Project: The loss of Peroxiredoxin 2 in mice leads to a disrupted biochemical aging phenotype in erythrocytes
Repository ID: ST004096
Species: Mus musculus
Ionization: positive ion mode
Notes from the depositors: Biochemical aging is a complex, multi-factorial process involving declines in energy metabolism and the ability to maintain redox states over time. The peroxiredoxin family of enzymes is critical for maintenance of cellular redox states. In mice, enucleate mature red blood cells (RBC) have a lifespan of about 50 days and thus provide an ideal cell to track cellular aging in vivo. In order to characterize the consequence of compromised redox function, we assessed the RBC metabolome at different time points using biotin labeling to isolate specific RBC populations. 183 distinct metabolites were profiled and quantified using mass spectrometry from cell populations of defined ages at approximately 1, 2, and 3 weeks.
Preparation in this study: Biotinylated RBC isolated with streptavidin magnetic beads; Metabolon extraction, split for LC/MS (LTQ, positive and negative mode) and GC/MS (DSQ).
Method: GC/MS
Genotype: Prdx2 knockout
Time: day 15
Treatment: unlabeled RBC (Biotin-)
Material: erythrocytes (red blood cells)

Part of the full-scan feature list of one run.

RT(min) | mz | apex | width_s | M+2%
17.28 | 268.0 | 1.1e5 | 1 | -
17.28 | 269.1 | 8.8e4 | 2 | -
17.29 | 132.5 | 1.3e5 | 5 | -
17.29 | 119.0 | 9.6e4 | 7 | -
17.29 | 59.1 | 9.7e4 | 7 | -
17.30 | 72.4 | 2.8e5 | 2 | -
17.30 | 357.3 | 7.1e4 | 2 | -
17.30 | 402.1 | 6.4e4 | 2 | -
17.30 | 190.0 | 6.1e4 | 3 | -
17.30 | 249.0 | 1.0e5 | 2 | -
17.31 | 251.1 | 1.1e5 | 6 | -
17.31 | 179.0 | 9.3e4 | 3 | -
17.31 | 431.2 | 8.7e4 | 4 | -
17.31 | 189.1 | 6.4e4 | 2 | -
17.32 | 205.8 | 1.6e5 | 4 | -
17.32 | 279.8 | 9.2e4 | 5 | -
17.32 | 144.8 | 7.4e4 | 1 | -
17.32 | 134.7 | 9.8e4 | 1 | -
17.33 | 135.5 | 6.5e4 | 1 | -
17.33 | 190.6 | 2.2e5 | 2 | -
17.33 | 135.1 | 1.2e5 | 2 | -
17.33 | 97.3 | 6.1e4 | 3 | -
17.34 | 115.0 | 7.1e4 | 5 | -
17.35 | 146.2 | 1.2e5 | 3 | -
17.35 | 96.9 | 1.0e5 | 4 | -
17.35 | 264.7 | 1.4e5 | 2 | -
17.35 | 220.6 | 7.1e4 | 2 | -
17.36 | 203.9 | 8.0e4 | 2 | -
17.36 | 218.9 | 6.2e4 | 3 | -
17.37 | 401.1 | 6.6e4 | 1 | -
17.37 | 195.2 | 6.4e4 | 2 | -
17.37 | 119.1 | 1.2e5 | 2 | -
17.37 | 134.0 | 9.1e4 | 1 | -
17.37 | 295.1 | 7.6e4 | 1 | -
17.38 | 253.2 | 7.3e4 | 4 | -
17.38 | 268.0 | 6.5e4 | 2 | -
17.38 | 197.2 | 6.4e4 | 6 | -
17.38 | 324.5 | 7.8e4 | 1 | -
17.38 | 253.0 | 7.8e4 | 2 | -
17.38 | 129.3 | 7.5e4 | 4 | -
17.38 | 279.3 | 6.7e4 | 6 | -
17.39 | 327.0 | 2.7e5 | 4 | -
17.39 | 309.3 | 1.1e5 | 2 | -
17.39 | 264.7 | 1.0e5 | 1 | -
17.39 | 250.9 | 9.1e4 | 1 | -
17.39 | 103.0 | 9.1e4 | 2 | -
17.39 | 78.1 | 6.7e4 | 2 | -
17.39 | 177.0 | 1.5e5 | 4 | -
17.39 | 128.9 | 8.3e4 | 2 | -
17.39 | 146.1 | 8.0e4 | 3 | -
17.39 | 284.1 | 6.1e4 | 2 | -
17.40 | 72.2 | 2.4e5 | 2 | -
17.40 | 310.5 | 1.1e5 | 2 | -
17.40 | 132.2 | 7.2e4 | 1 | -
17.40 | 251.3 | 6.6e4 | 1 | -
17.40 | 190.6 | 1.5e5 | 2 | -
17.40 | 192.6 | 1.5e5 | 2 | -
17.40 | 69.1 | 6.6e4 | 1 | -
17.40 | 415.0 | 1.3e5 | 4 | -
17.40 | 249.5 | 8.3e4 | 1 | -
17.40 | 178.0 | 8.2e4 | 1 | -
17.41 | 325.3 | 1.5e5 | 1 | -
17.41 | 278.4 | 7.2e4 | 1 | -
17.41 | 133.8 | 7.0e4 | 1 | -
17.41 | 329.1 | 6.9e4 | 1 | -
17.41 | 119.3 | 6.3e4 | 1 | -
17.41 | 356.1 | 8.6e4 | 3 | -
17.41 | 178.6 | 6.6e4 | 4 | -
17.42 | 118.6 | 7.6e4 | 2 | -
17.42 | 431.2 | 6.6e4 | 2 | -
17.42 | 146.4 | 1.2e5 | 4 | -
17.42 | 131.1 | 9.1e4 | 3 | -
17.42 | 149.3 | 7.9e4 | 2 | -
17.42 | 269.1 | 7.1e4 | 5 | -
17.42 | 279.8 | 6.9e4 | 2 | -
17.42 | 429.5 | 6.7e4 | 1 | -
17.43 | 145.2 | 8.3e4 | 3 | -
17.43 | 195.1 | 6.6e4 | 4 | -
17.43 | 283.1 | 2.1e5 | 11 | -
17.43 | 280.5 | 1.4e5 | 2 | -
17.43 | 56.3 | 7.9e4 | 1 | -
17.43 | 203.0 | 6.6e4 | 1 | -
17.43 | 135.2 | 1.3e5 | 2 | -
17.44 | 148.5 | 6.8e4 | 1 | -
17.44 | 95.5 | 1.3e5 | 2 | -
17.44 | 163.1 | 9.3e4 | 1 | -
17.45 | 355.2 | 2.0e5 | 10 | -
17.45 | 190.3 | 1.0e5 | 3 | -
17.45 | 179.1 | 7.3e4 | 2 | -
17.45 | 309.2 | 6.2e4 | 1 | -
17.46 | 134.9 | 1.5e5 | 1 | -
17.46 | 329.1 | 6.6e4 | 2 | -
17.46 | 71.7 | 1.1e5 | 3 | -
17.46 | 279.7 | 1.0e5 | 1 | -
17.47 | 148.1 | 1.8e5 | 2 | -
17.47 | 176.7 | 1.2e5 | 4 | -
17.47 | 311.1 | 7.4e4 | 1 | -
17.47 | 295.1 | 8.3e4 | 5 | -
17.47 | 117.0 | 7.0e4 | 6 | -
17.47 | 431.5 | 6.2e4 | 2 | -
17.48 | 267.9 | 7.7e4 | 2 | -
17.48 | 104.9 | 7.4e4 | 1 | 27
17.49 | 431.2 | 1.1e5 | 1 | -
17.49 | 197.2 | 8.1e4 | 2 | -
17.50 | 194.2 | 9.0e4 | 5 | -
17.50 | 59.1 | 1.0e5 | 5 | -
17.50 | 249.0 | 1.0e5 | 3 | -
17.50 | 328.2 | 7.9e4 | 7 | -
17.50 | 71.2 | 7.9e4 | 5 | -
17.50 | 115.0 | 7.5e4 | 3 | -
17.50 | 279.3 | 6.8e4 | 1 | -
17.51 | 367.2 | 1.0e5 | 1 | -
17.51 | 400.8 | 8.2e4 | 1 | -
17.51 | 280.1 | 9.9e4 | 5 | -
17.52 | 191.3 | 2.0e5 | 2 | -
17.52 | 132.3 | 9.2e4 | 3 | -
17.52 | 356.2 | 8.7e4 | 1 | -
17.52 | 204.4 | 7.7e4 | 4 | -
17.52 | 268.2 | 7.7e4 | 1 | -
17.52 | 203.8 | 7.3e4 | 8 | -
17.52 | 197.1 | 6.4e4 | 2 | -
17.52 | 355.6 | 9.7e4 | 1 | -
17.52 | 503.1 | 7.3e4 | 2 | -
17.53 | 326.6 | 1.0e5 | 2 | -
17.53 | 57.2 | 8.2e4 | 2 | -
17.53 | 222.2 | 6.9e4 | 10 | -
17.53 | 340.0 | 8.6e4 | 5 | -
17.54 | 430.2 | 1.3e5 | 3 | -
17.54 | 354.8 | 1.1e5 | 4 | -
17.54 | 81.2 | 7.2e4 | 2 | -
17.55 | 204.7 | 1.1e5 | 3 | -
17.55 | 162.9 | 9.0e4 | 4 | -
17.55 | 146.0 | 8.7e4 | 4 | -
17.55 | 313.2 | 7.6e4 | 1 | -
17.55 | 149.0 | 1.0e5 | 4 | -
17.55 | 417.3 | 6.1e4 | 1 | -
17.55 | 194.2 | 9.0e4 | 2 | -
17.55 | 105.1 | 7.6e4 | 2 | -
17.55 | 117.1 | 6.8e4 | 3 | -
17.56 | 146.5 | 1.9e5 | 2 | -
17.56 | 415.1 | 1.2e5 | 2 | -
17.56 | 264.5 | 6.8e4 | 3 | -
17.56 | 211.2 | 6.3e4 | 1 | -
17.57 | 72.1 | 1.5e5 | 4 | -
17.57 | 279.8 | 1.2e5 | 5 | -
17.57 | 266.2 | 1.1e5 | 1 | -
17.57 | 401.1 | 8.2e4 | 3 | -
17.57 | 326.1 | 1.1e5 | 1 | -
17.57 | 178.1 | 7.5e4 | 1 | -
17.58 | 192.3 | 1.5e5 | 3 | -
17.58 | 253.2 | 7.6e4 | 9 | -
17.58 | 189.0 | 7.3e4 | 1 | -
17.58 | 202.7 | 6.4e4 | 3 | -
17.58 | 268.1 | 6.2e4 | 4 | -
17.59 | 343.4 | 1.2e5 | 1 | -
17.59 | 164.4 | 6.6e4 | 2 | -
17.59 | 95.1 | 6.6e4 | 2 | -
17.60 | 340.4 | 1.2e5 | 2 | -
17.60 | 431.2 | 8.5e4 | 1 | -
17.60 | 131.3 | 7.4e4 | 2 | -
17.61 | 177.1 | 1.2e5 | 7 | -
17.61 | 204.7 | 9.6e4 | 2 | -
17.61 | 280.3 | 8.9e4 | 8 | -
17.61 | 194.6 | 6.6e4 | 2 | -
17.61 | 96.9 | 1.0e5 | 2 | -
17.61 | 71.6 | 7.8e4 | 2 | -
17.61 | 77.0 | 7.0e4 | 6 | -
17.62 | 324.7 | 1.5e5 | 1 | -
17.62 | 399.1 | 6.6e4 | 2 | -
17.62 | 165.1 | 6.4e4 | 3 | -
17.62 | 179.1 | 6.3e4 | 2 | -
17.62 | 69.1 | 8.0e4 | 1 | -
17.62 | 115.1 | 6.4e4 | 4 | -
17.63 | 117.0 | 8.6e4 | 5 | -
17.63 | 131.0 | 7.3e4 | 5 | -
17.63 | 178.5 | 6.5e4 | 3 | -
17.63 | 279.2 | 6.8e4 | 8 | -
17.63 | 145.1 | 6.6e4 | 2 | -
17.64 | 269.1 | 8.5e4 | 5 | -
17.64 | 163.0 | 8.3e4 | 2 | -
17.64 | 197.2 | 7.2e4 | 2 | -
17.64 | 190.2 | 1.1e5 | 4 | -
17.65 | 210.2 | 7.1e4 | 5 | -
17.65 | 205.4 | 2.2e5 | 1 | -
17.66 | 249.1 | 9.4e4 | 4 | -
17.66 | 95.2 | 9.3e4 | 3 | -
17.66 | 119.0 | 9.2e4 | 4 | -
17.66 | 134.1 | 8.0e4 | 7 | -
17.66 | 97.3 | 7.7e4 | 2 | -
17.66 | 57.2 | 7.5e4 | 6 | -
17.66 | 329.1 | 6.6e4 | 2 | -
17.66 | 190.6 | 1.7e5 | 3 | -
17.66 | 264.6 | 8.3e4 | 2 | -
17.67 | 430.1 | 1.3e5 | 1 | -
17.67 | 280.0 | 1.2e5 | 5 | -
17.68 | 132.2 | 8.4e4 | 2 | -
17.68 | 149.1 | 1.0e5 | 2 | -
17.68 | 59.1 | 9.9e4 | 3 | -
17.68 | 179.1 | 7.3e4 | 2 | -
17.69 | 431.2 | 7.4e4 | 5 | -
